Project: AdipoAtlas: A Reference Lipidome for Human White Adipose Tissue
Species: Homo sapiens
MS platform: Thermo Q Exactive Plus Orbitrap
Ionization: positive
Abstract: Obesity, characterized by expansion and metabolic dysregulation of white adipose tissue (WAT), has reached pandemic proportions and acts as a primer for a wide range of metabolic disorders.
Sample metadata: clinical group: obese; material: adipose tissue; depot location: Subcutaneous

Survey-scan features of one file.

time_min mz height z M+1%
20.41 895.707 2.1e6 1 34
20.42 893.699 9.2e6 - -
20.43 872.734 4.0e6 1 61
20.43 917.663 2.2e6 - -
20.43 102.128 7.9e7 - -
20.44 808.738 4.1e7 1 55
20.44 877.725 3.1e7 1 59
20.44 894.702 6.3e6 - -
20.45 876.782 6.4e6 1 16
20.45 873.728 2.9e6 1 32
20.45 218.190 2.2e6 - -
20.48 872.814 5.5e6 1 56
20.49 218.190 2.2e6 2 24
20.50 102.128 5.9e7 - -
20.50 100.087 3.6e6 - -
20.51 873.817 3.2e6 - -
20.51 898.828 2.3e6 1 72
20.52 872.827 2.1e6 1 61
20.54 100.087 4.5e6 - -
20.57 100.087 4.8e6 - -
20.58 834.754 7.8e7 1 57
20.58 903.740 1.8e7 1 66
20.58 198.185 1.1e7 - -
20.59 100.076 4.0e6 - -
20.60 158.027 2.0e7 - -
20.63 103.132 4.4e6 - -
20.64 141.000 6.3e6 - -
20.66 100.076 3.8e6 - -
20.67 873.818 2.5e6 - -
20.68 102.128 6.9e7 - -
20.68 216.085 1.1e7 - -
20.70 198.185 8.9e6 - -
20.74 102.128 6.4e7 - -
20.75 102.128 7.1e7 - -
20.76 158.027 2.1e7 - -
20.76 141.000 6.7e6 - -
20.76 910.785 5.7e6 1 66
20.77 102.128 6.8e7 - -
20.77 198.185 9.4e6 - -
20.77 872.814 3.2e6 - -
20.81 141.000 7.1e6 - -
20.82 872.734 2.2e6 - -
20.84 919.714 5.9e6 1 62
20.86 102.128 9.1e7 - -
20.88 141.000 6.4e6 - -
20.88 146.980 2.7e6 1 9
20.88 144.982 5.5e6 - -
20.90 100.087 3.1e6 - -
20.91 872.814 1.9e6 - -
20.92 102.128 9.3e7 1 7
20.93 103.131 6.6e6 - -
20.94 100.076 4.2e6 - -
20.94 839.709 2.4e6 1 60
20.94 103.132 6.0e6 - -
20.95 144.982 5.0e6 - -
20.97 215.089 2.7e6 - -
20.98 102.128 9.3e7 - -
20.99 141.000 6.7e6 - -
21.00 158.027 2.2e7 - -
21.00 936.801 2.1e6 - -
21.01 144.982 5.0e6 - -
21.02 100.076 3.6e6 - -
21.02 100.087 2.4e6 - -
21.02 102.866 1.9e6 - -
21.03 866.728 4.3e6 1 34
21.04 141.000 7.0e6 - -
21.04 102.530 3.4e6 - -
21.04 215.089 2.1e6 - -
21.05 102.128 9.3e7 1 0
21.05 102.754 3.6e6 - -
21.05 214.095 2.1e6 - -
21.07 865.725 6.8e6 - -
21.07 102.642 2.9e6 - -
21.07 896.770 3.2e7 1 60
21.07 881.699 2.1e6 - -
21.09 144.982 5.4e6 - -
21.09 215.089 1.9e6 - -
21.10 102.754 4.7e6 - -
21.10 100.076 3.9e6 - -
21.10 102.866 3.1e6 - -
21.11 901.725 2.0e6 - -
21.14 102.128 9.3e7 - -
21.14 102.642 4.0e6 - -
21.14 102.866 2.9e6 - -
21.15 102.530 6.2e6 - -
21.17 102.128 9.4e7 1 8
21.17 158.027 2.3e7 - -
21.17 214.085 2.1e6 - -
21.18 927.740 8.4e6 - -
21.18 141.000 6.9e6 - -
21.19 102.128 9.9e7 1 0
21.19 102.754 4.0e6 - -
21.19 944.718 2.0e6 - -
21.20 886.785 6.3e7 1 61
21.20 948.801 3.2e7 1 71
21.20 891.741 3.4e6 - -
21.20 102.128 9.7e7 1 0
21.20 928.744 5.2e6 - -
21.21 144.982 5.4e6 - -
21.21 943.714 2.9e6 - -
21.21 953.756 2.3e6 - -
21.22 103.132 7.6e6 - -
21.23 146.980 2.6e6 1 11
21.25 141.000 7.4e6 - -
21.26 216.085 1.3e7 - -
21.26 198.185 1.2e7 - -
21.27 102.128 1.0e8 - -
21.27 102.866 2.4e6 - -
21.27 149.023 2.0e6 - -
21.28 158.027 2.4e7 - -
21.28 146.980 2.7e6 - -
21.28 214.085 2.1e6 - -
21.29 892.744 2.2e6 - -
21.29 159.011 2.2e6 - -
21.31 102.128 1.0e8 - -
21.31 974.816 4.8e6 1 69
21.31 146.980 3.1e6 - -
21.32 102.128 1.0e8 1 8
21.32 215.089 2.3e6 - -
21.33 158.027 2.3e7 - -
21.33 929.756 7.2e6 1 70
21.33 945.731 2.8e6 1 67
21.34 100.076 4.0e6 - -
21.37 141.000 7.0e6 - -
21.38 102.128 1.0e8 1 7
21.38 144.982 6.7e6 - -
21.38 214.085 2.7e6 - -
21.38 215.089 2.4e6 - -
21.39 100.076 4.3e6 - -
21.40 141.000 7.2e6 - -
21.40 817.668 2.7e6 1 54
21.41 103.131 6.7e6 - -
21.42 801.694 7.8e6 1 54
21.43 146.980 3.2e6 1 8
21.44 102.128 9.1e7 - -
21.46 843.683 7.0e6 1 58
21.46 823.795 2.3e6 - -
21.47 523.472 9.1e6 1 34
21.51 827.709 2.1e7 1 55
21.51 826.766 5.6e6 - -
21.53 216.085 9.7e6 - -
21.53 205.686 2.7e6 2 18
21.55 158.027 2.0e7 - -
21.55 822.713 5.0e6 1 61
21.55 848.812 3.4e6 - -
21.56 822.806 2.6e6 1 65
21.58 549.487 8.6e6 1 44
21.60 158.027 1.6e7 - -
21.60 870.701 3.0e6 - -
21.62 212.190 3.2e6 - -
21.64 848.715 3.5e6 1 53
21.66 577.519 3.0e6 1 48
21.67 853.725 2.3e7 1 67
21.67 212.190 3.9e6 2 20
21.68 869.699 5.1e6 - -
21.68 212.441 2.1e6 - -
21.71 849.816 4.5e6 - -
21.71 576.506 2.2e6 - -
21.73 216.085 7.5e6 - -
21.74 102.754 3.7e6 - -
21.75 874.829 3.2e6 1 36
21.78 575.503 5.2e6 - -
21.78 102.866 3.5e6 - -
21.78 875.833 2.8e6 1 27
21.79 102.128 2.2e7 - -
21.80 874.749 2.9e6 - -
21.82 158.027 1.6e7 - -
21.82 102.754 7.1e6 - -
21.82 102.753 2.8e6 - -
21.82 212.190 2.3e6 - -
21.83 875.832 2.7e6 - -
21.83 102.128 2.7e7 - -
21.84 927.810 1.0e7 1 19
21.85 874.829 3.9e6 - -
21.86 102.866 5.4e6 - -
21.89 158.027 1.7e7 - -
21.89 102.866 5.6e6 - -
21.90 102.754 9.3e6 - -
21.90 102.865 2.0e6 - -
21.90 102.128 3.3e7 - -
21.90 929.755 6.4e6 1 60
21.92 158.027 1.7e7 - -
21.92 216.085 1.1e7 - -
21.92 198.185 8.6e6 - -
21.92 141.000 5.9e6 1 10
21.93 950.816 3.5e7 - -
21.94 102.128 4.0e7 - -
21.94 952.823 8.3e6 1 27
21.96 951.819 2.4e7 - -
21.97 103.131 3.2e6 - -
22.03 810.754 4.1e6 - -
22.03 218.694 2.9e6 - -
22.07 158.027 1.6e7 - -
22.09 874.749 6.2e6 1 67
22.09 218.694 4.4e6 - -
22.10 874.716 2.4e6 - -
22.10 811.756 2.1e6 1 35
22.11 895.714 6.2e6 1 69
22.12 879.740 3.0e7 1 63
22.12 857.759 3.1e6 - -
22.13 100.087 6.3e6 - -
22.13 875.828 3.2e6 1 80
22.14 100.198 1.3e7 - -
22.14 218.694 4.8e6 2 23
22.14 100.198 4.5e6 - -
22.15 218.945 2.7e6 - -
22.15 874.741 1.2e7 1 64
22.15 900.846 2.6e6 1 74
22.16 100.087 2.5e7 - -
22.16 874.842 4.5e6 1 58
22.17 874.823 6.0e6 - -
22.17 100.310 5.6e6 - -
22.18 601.519 4.2e6 - -
22.19 100.087 1.5e7 - -
22.20 875.833 5.7e6 - -
22.20 900.846 4.6e6 - -
22.22 158.027 1.4e7 - -
22.22 100.310 8.0e6 - -
22.22 874.855 2.4e6 - -
22.22 900.860 2.2e6 1 80
22.23 900.846 4.7e6 1 76
22.23 225.198 2.4e6 2 22
22.23 100.086 2.1e6 - -
22.24 903.810 4.1e7 - -
22.24 100.311 8.9e6 - -
22.25 158.027 1.4e7 - -
22.26 874.749 3.8e6 1 71
22.26 602.522 2.2e6 - -
22.27 100.088 4.3e7 - -
22.27 100.199 2.8e7 - -
22.27 904.813 7.9e6 1 21
22.28 215.093 1.7e7 - -
22.28 905.756 1.9e7 1 57
22.29 100.088 4.0e7 - -
22.29 100.311 8.1e6 - -
22.32 216.085 9.5e6 - -
22.35 102.128 2.5e7 - -
22.35 874.749 3.0e6 1 77
22.39 198.185 8.4e6 - -
22.41 100.076 4.3e6 - -
22.41 102.128 3.7e7 - -
22.44 158.027 2.1e7 - -
22.45 102.128 4.2e7 - -
22.47 102.128 4.8e7 - -
22.47 898.785 4.8e6 1 56
22.49 100.088 2.8e7 - -
22.49 950.816 1.6e7 - -
22.51 198.185 9.3e6 - -
22.51 103.132 4.2e6 - -
22.52 100.199 1.8e7 - -
22.52 951.819 1.0e7 1 39
22.54 158.027 2.1e7 - -
22.56 102.128 6.3e7 - -
22.56 812.761 3.4e6 1 25
22.58 907.763 3.7e6 1 27
22.59 810.754 1.9e7 1 57
22.60 102.128 6.3e7 - -
22.60 921.730 5.7e6 1 59
22.62 839.779 5.0e6 1 19
22.63 841.725 3.6e6 1 58
22.66 141.000 6.6e6 - -
22.67 100.311 4.8e6 - -
22.68 102.128 5.8e7 - -
22.69 102.978 7.8e6 - -
22.70 103.090 5.1e6 - -
22.70 102.977 2.8e6 - -
22.70 860.770 2.3e6 - -
22.73 867.741 8.4e6 1 59
22.73 103.090 5.7e6 - -
22.73 886.785 2.7e6 1 57
22.73 103.089 2.2e6 - -
22.74 102.978 9.2e6 - -
22.75 158.027 1.9e7 - -
22.78 102.128 6.6e7 - -
22.78 100.088 1.8e7 - -
22.78 100.076 4.1e6 - -
22.79 930.828 2.0e6 - -
22.80 883.715 2.6e6 - -
22.83 890.807 3.0e7 1 23
22.83 216.085 1.2e7 - -
22.84 141.000 6.4e6 - -
22.85 144.982 5.5e6 - -
22.86 912.801 3.9e6 1 73
22.86 102.128 8.3e7 1 7
22.86 158.027 2.1e7 - -
22.86 856.774 2.2e6 1 67
22.86 214.084 2.0e6 - -
22.91 894.760 3.8e6 - -
22.92 102.128 9.0e7 - -
22.92 100.076 4.3e6 - -
22.92 141.000 6.7e6 - -
22.92 146.980 3.0e6 - -
22.95 102.128 1.0e8 1 0
22.96 159.011 2.2e6 - -
22.98 231.116 7.5e6 1 13
22.98 938.816 3.7e6 1 68
23.00 141.000 7.2e6 - -
23.00 100.076 4.5e6 - -
23.00 215.089 2.7e6 - -
23.01 384.347 3.1e6 - -
23.01 909.730 2.2e6 - -
23.02 214.084 2.0e6 - -
23.03 144.982 6.4e6 - -
23.04 100.198 2.1e6 - -
23.06 102.128 1.0e8 1 8
23.06 141.000 7.0e6 - -
23.07 144.982 5.9e6 - -
23.09 102.128 1.0e8 - -
23.11 102.128 1.0e8 - -
23.11 158.027 2.5e7 - -
23.11 144.982 6.9e6 - -
23.11 146.980 3.2e6 - -
23.13 141.000 7.7e6 - -
23.14 102.128 1.0e8 1 0
23.14 215.089 2.4e6 - -
23.15 100.076 3.9e6 - -
23.17 102.128 9.9e7 1 0
23.18 146.980 2.9e6 - -
23.18 100.087 2.2e6 3 15
23.19 102.978 1.2e7 - -
23.21 893.756 6.1e6 - -
23.21 948.749 4.2e6 - -
23.21 103.201 2.7e6 - -
23.22 103.090 8.9e6 - -
23.22 103.089 3.4e6 - -
23.23 103.132 6.4e6 - -
23.24 231.116 8.4e6 - -
23.24 141.000 7.2e6 - -
23.24 102.978 1.5e7 - -
23.24 103.090 9.1e6 - -
23.24 214.084 2.1e6 - -
23.25 931.772 1.8e7 1 63
23.25 947.746 5.9e6 - -
23.26 102.977 6.1e6 - -
23.26 103.201 3.1e6 - -
23.27 914.817 2.6e7 1 65
23.28 105.869 4.3e6 - -
23.29 102.128 9.4e7 - -
23.29 102.978 1.3e7 - -
23.29 100.076 4.5e6 - -
23.30 102.128 9.1e7 - -
23.30 976.832 2.6e6 - -
23.31 146.980 2.6e6 - -
23.32 144.982 5.7e6 - -
23.32 105.980 3.4e6 - -
23.33 924.801 1.1e7 1 65
23.33 957.788 6.6e6 1 70
23.33 105.869 5.1e6 - -
23.34 102.128 9.7e7 1 7
23.35 146.980 2.8e6 - -
23.36 102.128 1.0e8 1 7
23.36 977.835 2.0e6 - -
23.37 158.027 2.3e7 - -
23.37 950.816 1.5e7 1 69
23.37 159.011 2.2e6 - -
23.38 102.128 1.0e8 - -
23.39 144.982 6.2e6 - -
23.39 100.076 4.0e6 - -
23.40 102.128 1.0e8 - -
23.40 141.000 7.6e6 - -
23.40 973.762 2.4e6 1 69
23.40 214.084 2.0e6 - -
23.41 102.128 1.0e8 1 0
23.45 144.982 7.2e6 - -
23.46 100.076 4.1e6 - -
23.46 146.980 3.5e6 1 6
23.47 338.342 4.3e6 - -
23.47 906.790 2.0e6 1 63
23.48 158.027 2.6e7 1 7
23.48 198.185 1.3e7 1 15
23.48 149.023 2.3e6 - -
23.48 215.089 2.3e6 - -
23.51 141.000 7.4e6 - -
23.51 100.076 4.2e6 - -
23.51 103.956 2.3e6 - -
23.51 214.085 2.1e6 - -
23.53 144.982 7.2e6 1 6
23.54 159.011 2.0e6 - -
23.55 102.128 1.0e8 - -
23.56 829.725 6.0e6 1 51
23.60 827.780 4.3e7 1 48
23.60 855.740 1.6e7 1 54
23.60 216.085 1.0e7 - -
23.60 871.714 4.6e6 1 67
23.60 100.076 3.7e6 - -
23.62 158.027 1.9e7 - -
23.64 551.503 6.6e6 1 40
23.64 850.828 5.8e6 1 65
23.65 212.694 2.5e6 2 16
23.68 882.759 1.1e7 - -
23.69 219.198 3.5e6 - -
23.69 578.522 6.0e6 - -
23.69 898.733 2.7e6 - -
23.71 215.093 1.7e7 - -
23.71 876.883 2.3e6 - -
23.72 876.871 2.3e6 - -
23.74 881.756 1.8e7 - -
23.74 577.519 1.3e7 - -
23.75 876.756 1.1e7 1 65
23.75 102.128 2.1e7 - -
